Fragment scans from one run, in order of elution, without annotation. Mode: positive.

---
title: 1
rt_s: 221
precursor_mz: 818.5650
mz_array: [323.225, 341.235, 397.260, 415.277, 459.290, 460.257, 478.267, 663.522, 681.529, 682.533, 755.576, 756.576, 818.563]
intensity_array: [14, 2, 4, 2, 1, 60, 2, 2, 2, 2, 2, 5, 100]

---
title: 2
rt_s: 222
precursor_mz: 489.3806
mz_array: [59.064, 113.061, 181.955, 195.034, 323.233, 324.231, 341.312, 397.336, 431.103, 434.239, 448.205, 471.364, 472.270]
intensity_array: [8, 11, 33, 5, 49, 30, 55, 26, 7, 7, 100, 36, 21]

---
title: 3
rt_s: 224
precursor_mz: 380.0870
mz_array: [82.072, 251.044, 264.265, 269.270, 302.027, 343.302, 343.316, 344.303, 345.317, 345.354, 362.322, 363.327]
intensity_array: [3, 9, 17, 5, 6, 9, 9, 6, 75, 12, 37, 100]

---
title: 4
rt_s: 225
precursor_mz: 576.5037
mz_array: [81.074, 137.130, 159.116, 217.016, 218.020, 243.215, 279.232, 305.250, 323.221, 360.243, 382.297, 397.259, 403.351, 439.372, 445.276, 457.277, 461.362, 523.441, 541.423, 541.461, 558.449, 559.468]
intensity_array: [3, 4, 3, 95, 33, 4, 36, 5, 5, 4, 9, 10, 7, 3, 4, 5, 5, 6, 3, 14, 5, 100]

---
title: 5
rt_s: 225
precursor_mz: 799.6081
mz_array: [175.044, 307.248, 399.293, 440.973, 441.303, 455.316, 647.538, 665.553, 721.575, 739.592, 799.610]
intensity_array: [6, 3, 14, 11, 100, 3, 3, 23, 5, 58, 42]

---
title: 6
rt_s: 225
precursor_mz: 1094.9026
mz_array: [359.313, 360.322, 376.343, 377.347, 378.288, 378.350, 557.441, 557.941, 735.649, 736.594, 915.747]
intensity_array: [3, 3, 4, 4, 24, 2, 100, 5, 3, 33, 9]

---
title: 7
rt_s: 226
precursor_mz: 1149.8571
mz_array: [663.515, 681.528, 755.565, 791.541, 1149.845]
intensity_array: [4, 3, 17, 100, 10]

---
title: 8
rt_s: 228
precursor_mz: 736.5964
mz_array: [245.159, 267.268, 268.271, 269.274, 286.284, 323.226, 341.305, 342.308, 343.312, 359.315, 360.319, 361.322, 376.341, 377.345, 378.289, 378.347, 378.789, 415.272, 557.442, 557.945, 736.594]
intensity_array: [5, 11, 11, 4, 2, 6, 47, 63, 37, 58, 89, 57, 30, 52, 96, 31, 3, 5, 100, 5, 15]

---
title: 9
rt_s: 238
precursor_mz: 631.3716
mz_array: [223.063, 224.064, 225.062, 267.999, 268.997, 282.052, 283.048, 343.016, 344.017, 355.070, 356.071, 357.068, 358.069, 371.102, 372.101, 373.100, 374.100, 432.088, 446.122, 447.121, 448.119, 596.155]
intensity_array: [23, 20, 18, 16, 19, 16, 18, 16, 16, 33, 67, 84, 89, 33, 73, 80, 100, 22, 19, 18, 40, 22]

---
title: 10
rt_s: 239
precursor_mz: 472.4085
mz_array: [59.063, 135.116, 145.973, 205.997, 279.266, 323.222, 338.201, 338.250, 341.305, 391.407, 408.080, 409.398, 409.416, 412.045, 412.269, 413.260, 437.371, 437.400, 454.262, 455.117, 455.410, 472.409]
intensity_array: [46, 5, 6, 4, 6, 6, 30, 7, 17, 9, 4, 23, 5, 10, 3, 18, 3, 15, 5, 5, 3, 100]

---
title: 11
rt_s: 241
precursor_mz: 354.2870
mz_array: [57.074, 59.052, 67.055, 69.074, 87.045, 88.077, 101.096, 103.078, 109.104, 119.070, 175.134, 195.031, 195.044, 213.205, 232.982, 233.991, 251.004, 294.014, 320.310, 337.245, 337.328, 354.289]
intensity_array: [3, 9, 1, 2, 7, 18, 1, 32, 2, 1, 28, 3, 1, 2, 2, 5, 2, 8, 9, 1, 3, 100]

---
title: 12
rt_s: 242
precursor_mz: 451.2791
mz_array: [59.063, 67.054, 195.036, 214.959, 304.862, 306.880, 390.972, 391.213, 416.347, 433.339, 433.371, 451.277]
intensity_array: [61, 5, 17, 6, 21, 7, 17, 8, 6, 9, 15, 100]

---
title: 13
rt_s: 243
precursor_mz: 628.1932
mz_array: [73.049, 207.032, 223.064, 241.076, 266.998, 281.051, 285.010, 297.083, 341.017, 355.069, 371.101, 389.111, 429.089, 445.120, 593.156, 611.163, 628.192]
intensity_array: [2, 6, 22, 3, 18, 18, 3, 8, 17, 89, 100, 3, 15, 28, 7, 5, 51]

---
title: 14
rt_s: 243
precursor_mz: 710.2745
mz_array: [55.054, 55.061, 59.062, 83.089, 100.112, 135.059, 135.064, 195.038, 195.045, 197.077, 289.914, 412.040, 525.032, 537.023, 591.293, 599.023, 599.048, 615.053, 615.077, 625.399, 675.097]
intensity_array: [3, 5, 2, 9, 49, 3, 16, 11, 4, 12, 5, 9, 13, 100, 4, 78, 7, 7, 14, 33, 23]

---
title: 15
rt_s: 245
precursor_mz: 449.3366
mz_array: [59.062, 59.085, 195.041, 196.040, 209.091, 255.009, 381.290, 391.061, 414.319, 414.338, 417.334, 449.337]
intensity_array: [100, 2, 4, 2, 2, 5, 3, 6, 9, 8, 5, 92]

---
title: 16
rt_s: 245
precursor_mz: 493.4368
mz_array: [59.063, 111.116, 195.030, 217.014, 238.996, 251.045, 299.107, 307.111, 308.133, 323.236, 341.245, 363.163, 364.158, 364.177, 419.224, 420.235, 433.028, 433.241, 457.278, 476.312, 493.432]
intensity_array: [100, 4, 10, 9, 13, 18, 11, 15, 7, 48, 31, 31, 13, 75, 29, 40, 22, 45, 22, 14, 67]

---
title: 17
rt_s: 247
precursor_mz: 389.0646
mz_array: [116.969, 134.978, 195.036, 329.005, 371.054, 389.063]
intensity_array: [28, 4, 100, 3, 22, 8]

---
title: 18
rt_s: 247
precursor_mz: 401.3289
mz_array: [59.064, 189.028, 267.270, 281.072, 289.063, 341.298, 341.316, 383.305, 383.325, 383.353, 401.333]
intensity_array: [12, 16, 19, 13, 73, 100, 51, 23, 15, 23, 23]

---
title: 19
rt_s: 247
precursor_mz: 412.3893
mz_array: [59.063, 88.080, 100.113, 117.085, 149.021, 151.030, 217.018, 218.020, 232.986, 293.002, 352.042, 377.279, 395.248, 412.388]
intensity_array: [100, 8, 31, 9, 3, 3, 38, 47, 59, 45, 97, 11, 17, 36]

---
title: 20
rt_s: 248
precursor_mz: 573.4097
mz_array: [59.063, 116.971, 119.088, 133.099, 161.134, 195.037, 411.182, 439.248, 573.404]
intensity_array: [21, 7, 11, 7, 31, 14, 4, 9, 100]

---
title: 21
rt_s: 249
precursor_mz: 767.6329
mz_array: [117.090, 175.131, 233.174, 291.218, 349.255, 392.295, 483.353, 619.383, 750.605, 750.651, 767.636]
intensity_array: [7, 10, 8, 5, 2, 4, 100, 5, 27, 5, 49]

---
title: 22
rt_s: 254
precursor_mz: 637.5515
mz_array: [59.063, 133.088, 184.084, 443.246, 457.278, 469.105, 471.191, 481.213, 525.187, 563.227, 577.323, 579.411, 581.226, 581.243, 620.295]
intensity_array: [37, 3, 8, 6, 4, 8, 6, 2, 6, 4, 15, 18, 19, 54, 100]

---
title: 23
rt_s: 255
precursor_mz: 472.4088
mz_array: [59.063, 100.116, 227.151, 337.235, 338.199, 338.223, 338.237, 338.248, 391.388, 409.397, 409.412, 412.236, 413.269, 419.361, 437.400, 472.408]
intensity_array: [65, 3, 4, 4, 1, 4, 14, 4, 6, 7, 7, 3, 13, 1, 4, 100]

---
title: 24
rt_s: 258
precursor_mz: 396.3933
mz_array: [57.076, 59.062, 73.069, 100.111, 113.135, 149.023, 232.983, 239.155, 249.074, 261.145, 337.133, 355.294, 361.201, 379.212, 379.298, 379.310, 396.392]
intensity_array: [6, 100, 4, 2, 10, 94, 5, 3, 16, 16, 2, 2, 4, 41, 16, 4, 43]

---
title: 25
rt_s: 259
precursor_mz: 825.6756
mz_array: [117.092, 175.132, 233.175, 291.217, 349.262, 541.394, 808.651, 825.675]
intensity_array: [3, 8, 6, 5, 2, 100, 33, 69]

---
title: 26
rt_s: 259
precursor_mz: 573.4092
mz_array: [59.063, 116.969, 121.099, 133.088, 161.133, 195.034, 217.013, 295.230, 323.225, 385.345, 411.034, 411.049, 453.289, 460.262, 513.224, 513.306, 556.380, 556.410, 556.455, 573.411]
intensity_array: [18, 1, 1, 1, 5, 11, 3, 2, 6, 2, 1, 4, 2, 1, 2, 9, 1, 4, 1, 100]

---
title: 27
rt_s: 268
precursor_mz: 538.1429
mz_array: [191.003, 207.032, 209.013, 223.062, 225.043, 265.021, 281.051, 297.083, 299.061, 397.367, 415.042, 431.062, 503.103, 521.117, 538.144]
intensity_array: [3, 45, 3, 100, 10, 4, 84, 11, 25, 4, 4, 3, 11, 39, 30]

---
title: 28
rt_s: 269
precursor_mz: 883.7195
mz_array: [117.092, 175.132, 233.175, 291.218, 349.258, 599.433, 866.691, 883.718]
intensity_array: [3, 8, 6, 5, 4, 100, 31, 75]

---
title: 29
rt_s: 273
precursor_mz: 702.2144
mz_array: [73.048, 207.033, 223.063, 225.046, 265.016, 266.999, 281.049, 297.081, 299.068, 315.096, 339.053, 341.017, 355.071, 371.101, 415.037, 429.087, 445.115, 519.127, 661.248, 667.162, 685.172, 702.208]
intensity_array: [3, 7, 13, 3, 2, 13, 17, 5, 4, 3, 2, 29, 60, 57, 2, 42, 32, 3, 3, 11, 2, 100]

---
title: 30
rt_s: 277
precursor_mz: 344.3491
mz_array: [89.063, 98.983, 133.084, 152.058, 153.071, 215.026, 228.086, 233.040, 326.999, 327.079, 327.201, 344.350]
intensity_array: [3, 4, 2, 2, 6, 10, 3, 3, 2, 75, 11, 100]

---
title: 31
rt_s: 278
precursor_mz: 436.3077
mz_array: [127.152, 149.022, 210.122, 275.153, 276.158, 278.182, 292.198, 296.190, 296.212, 352.247, 374.275, 376.290, 380.295, 394.290, 419.312, 436.309]
intensity_array: [2, 9, 2, 6, 3, 2, 2, 2, 2, 5, 17, 80, 2, 12, 13, 100]

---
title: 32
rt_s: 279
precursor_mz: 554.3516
mz_array: [216.951, 217.017, 266.997, 281.047, 355.072, 360.322, 371.097, 554.348]
intensity_array: [3, 100, 8, 2, 6, 10, 14, 29]

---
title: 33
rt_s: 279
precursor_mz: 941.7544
mz_array: [117.091, 175.135, 233.176, 291.216, 349.266, 407.309, 657.475, 924.741, 941.764]
intensity_array: [4, 5, 7, 4, 3, 3, 100, 33, 93]

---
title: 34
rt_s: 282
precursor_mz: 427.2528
mz_array: [164.986, 179.001, 180.979, 194.996, 196.975, 210.990, 219.035, 232.988, 247.063, 261.078, 263.060, 265.072, 279.090, 329.142, 347.154, 427.251]
intensity_array: [12, 21, 4, 5, 1, 1, 1, 1, 10, 3, 2, 1, 1, 2, 1, 100]

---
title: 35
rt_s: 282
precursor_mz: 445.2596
mz_array: [59.063, 73.047, 164.983, 167.073, 179.002, 222.798, 222.904, 227.185, 229.753, 247.066, 427.251, 445.255]
intensity_array: [15, 2, 4, 6, 14, 2, 4, 5, 2, 7, 100, 4]

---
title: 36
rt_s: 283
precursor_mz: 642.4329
mz_array: [119.085, 195.038, 369.219, 371.050, 372.057, 390.070, 467.352, 491.342, 505.340, 625.326, 625.407, 642.431]
intensity_array: [29, 5, 2, 2, 7, 4, 4, 3, 6, 10, 100, 42]

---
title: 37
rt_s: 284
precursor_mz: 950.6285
mz_array: [259.168, 415.176, 471.236, 527.296, 543.294, 599.353, 621.314, 638.341, 639.421, 655.417, 691.347, 709.360, 747.411, 765.421, 803.467, 821.481, 841.512, 859.528, 877.549, 897.586, 915.599, 950.633]
intensity_array: [11, 1, 1, 1, 5, 5, 3, 1, 1, 2, 7, 17, 6, 16, 7, 16, 1, 4, 4, 2, 4, 100]

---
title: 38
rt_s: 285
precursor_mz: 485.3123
mz_array: [112.996, 351.255, 351.291, 369.262, 425.275, 425.296, 485.316]
intensity_array: [3, 100, 4, 17, 2, 12, 87]

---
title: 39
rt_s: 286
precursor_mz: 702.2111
mz_array: [149.046, 207.032, 223.064, 225.044, 267.001, 281.050, 285.008, 297.081, 315.089, 324.992, 341.019, 355.069, 359.028, 371.100, 429.088, 445.118, 503.110, 519.151, 643.288, 644.288, 667.174, 702.212]
intensity_array: [3, 5, 15, 3, 15, 30, 3, 13, 3, 3, 44, 81, 4, 71, 54, 45, 5, 3, 39, 13, 12, 100]

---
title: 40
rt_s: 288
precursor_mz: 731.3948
mz_array: [96.072, 111.091, 184.073, 301.116, 621.310, 643.289, 713.471, 714.564, 731.391]
intensity_array: [3, 77, 14, 4, 12, 6, 5, 2, 100]

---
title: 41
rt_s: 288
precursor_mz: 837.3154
mz_array: [217.017, 643.288, 719.259, 719.286, 777.282, 777.328, 819.568, 837.319]
intensity_array: [23, 100, 2, 5, 3, 2, 3, 99]

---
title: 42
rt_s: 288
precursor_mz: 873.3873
mz_array: [59.063, 195.036, 253.089, 643.271, 645.295, 679.360, 815.337, 873.376]
intensity_array: [5, 28, 85, 2, 2, 100, 6, 10]

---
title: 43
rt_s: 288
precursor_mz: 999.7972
mz_array: [117.091, 175.134, 233.177, 291.220, 349.257, 465.340, 581.430, 624.306, 643.290, 715.516, 982.741, 982.777, 999.800]
intensity_array: [3, 5, 6, 3, 3, 4, 2, 3, 3, 89, 7, 21, 100]

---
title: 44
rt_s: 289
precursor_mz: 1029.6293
mz_array: [409.328, 621.305, 622.315, 638.339, 639.334, 643.289, 1029.622]
intensity_array: [2, 6, 11, 2, 3, 100, 36]

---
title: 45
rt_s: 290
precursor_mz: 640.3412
mz_array: [224.055, 272.208, 279.113, 280.118, 335.177, 336.180, 337.182, 454.124, 455.128, 509.181, 510.187, 511.190, 566.250, 567.252, 622.310, 623.312, 640.339]
intensity_array: [2, 2, 3, 3, 2, 3, 3, 5, 5, 2, 13, 24, 7, 23, 5, 100, 16]

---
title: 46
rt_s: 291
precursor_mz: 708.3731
mz_array: [88.077, 184.073, 357.063, 373.102, 375.101, 432.087, 433.081, 433.145, 434.078, 435.081, 449.120, 509.183, 565.250, 621.308, 705.866, 706.104, 708.375]
intensity_array: [8, 1, 1, 1, 1, 1, 1, 1, 1, 1, 1, 1, 1, 11, 1, 1, 100]

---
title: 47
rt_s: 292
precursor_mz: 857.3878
mz_array: [116.967, 195.036, 237.083, 857.384]
intensity_array: [3, 24, 100, 46]

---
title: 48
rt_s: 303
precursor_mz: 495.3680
mz_array: [125.059, 153.054, 237.150, 381.334, 413.270, 419.350]
intensity_array: [9, 20, 2, 3, 2, 100]

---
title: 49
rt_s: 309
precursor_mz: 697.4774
mz_array: [474.467, 514.458, 638.451]
intensity_array: [2, 69, 100]

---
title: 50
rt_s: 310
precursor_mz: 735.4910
mz_array: [184.073, 185.076, 186.075, 638.452, 676.547, 677.548, 697.525, 705.506]
intensity_array: [31, 8, 3, 6, 16, 100, 6, 6]

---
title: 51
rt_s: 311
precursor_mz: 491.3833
mz_array: [59.064, 195.043, 456.331, 456.365, 491.378]
intensity_array: [64, 4, 3, 10, 100]

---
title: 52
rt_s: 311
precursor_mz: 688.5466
mz_array: [104.112, 125.004, 133.085, 184.073, 185.078, 186.069, 474.454, 499.376, 516.462, 517.463, 628.398, 639.454, 640.442, 664.988, 675.546, 676.533, 676.561, 677.536, 688.540]
intensity_array: [1, 2, 1, 33, 11, 1, 1, 2, 3, 1, 3, 3, 3, 3, 9, 3, 4, 9, 100]

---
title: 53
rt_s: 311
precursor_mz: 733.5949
mz_array: [184.073, 675.541, 733.589]
intensity_array: [37, 100, 12]

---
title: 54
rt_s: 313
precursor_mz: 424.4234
mz_array: [59.063, 133.087, 239.136, 239.152, 366.367, 407.320, 407.341, 424.429]
intensity_array: [100, 13, 3, 16, 6, 3, 6, 98]

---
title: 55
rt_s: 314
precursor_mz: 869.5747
mz_array: [184.073, 675.539, 869.565]
intensity_array: [20, 100, 17]

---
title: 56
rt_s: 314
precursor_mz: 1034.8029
mz_array: [514.461, 638.445, 697.520]
intensity_array: [9, 22, 100]

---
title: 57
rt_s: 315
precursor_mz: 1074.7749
mz_array: [514.466, 515.462, 638.452, 639.452, 697.524, 698.525, 699.520, 776.477, 777.474, 838.486, 880.610, 1043.788, 1074.766]
intensity_array: [3, 2, 10, 5, 76, 34, 3, 13, 2, 2, 2, 6, 100]

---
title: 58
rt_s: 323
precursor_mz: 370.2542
mz_array: [71.086, 86.091, 86.098, 93.067, 95.086, 104.110, 118.921, 135.917, 136.929, 151.112, 162.946, 180.957, 184.070, 222.020, 240.026, 262.249, 262.265, 264.262, 325.334, 361.252]
intensity_array: [3, 3, 3, 8, 3, 10, 11, 4, 12, 4, 100, 19, 10, 20, 5, 35, 11, 3, 5, 94]

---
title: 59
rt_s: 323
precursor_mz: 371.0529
mz_array: [59.064, 86.097, 116.968, 118.920, 136.930, 152.989, 159.017, 162.947, 180.957, 184.072, 195.036, 222.022, 262.256, 263.246, 263.260, 268.274, 268.950, 292.997, 310.994, 329.004, 361.755, 371.050]
intensity_array: [12, 6, 44, 10, 5, 6, 6, 20, 7, 4, 83, 7, 6, 5, 12, 18, 8, 4, 9, 13, 26, 100]

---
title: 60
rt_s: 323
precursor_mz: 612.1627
mz_array: [207.031, 223.063, 225.044, 267.000, 281.051, 297.083, 299.061, 355.069, 371.101, 373.077, 373.093, 595.133, 612.160]
intensity_array: [13, 30, 5, 8, 99, 58, 19, 100, 6, 5, 3, 24, 61]

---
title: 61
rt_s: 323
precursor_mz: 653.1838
mz_array: [59.064, 459.434, 653.187]
intensity_array: [45, 20, 100]

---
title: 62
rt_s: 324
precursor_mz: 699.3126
mz_array: [184.074, 195.030, 253.091, 515.456, 516.470, 540.475, 601.526, 638.446, 640.456, 697.521]
intensity_array: [51, 15, 17, 59, 47, 18, 19, 20, 53, 100]

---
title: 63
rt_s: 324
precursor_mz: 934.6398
mz_array: [415.175, 471.236, 527.299, 563.226, 581.234, 583.359, 619.291, 637.295, 639.427, 675.350, 693.361, 731.414, 749.423, 787.478, 805.486, 843.535, 861.545, 899.592, 917.608, 934.638]
intensity_array: [5, 8, 13, 3, 7, 3, 4, 13, 2, 6, 16, 9, 24, 2, 8, 2, 3, 1, 1, 100]

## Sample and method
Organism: Homo sapiens
Clinical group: bipolar disorder (type I)
Material: fasted plasma
Method: positive mode QTOF
Dataset: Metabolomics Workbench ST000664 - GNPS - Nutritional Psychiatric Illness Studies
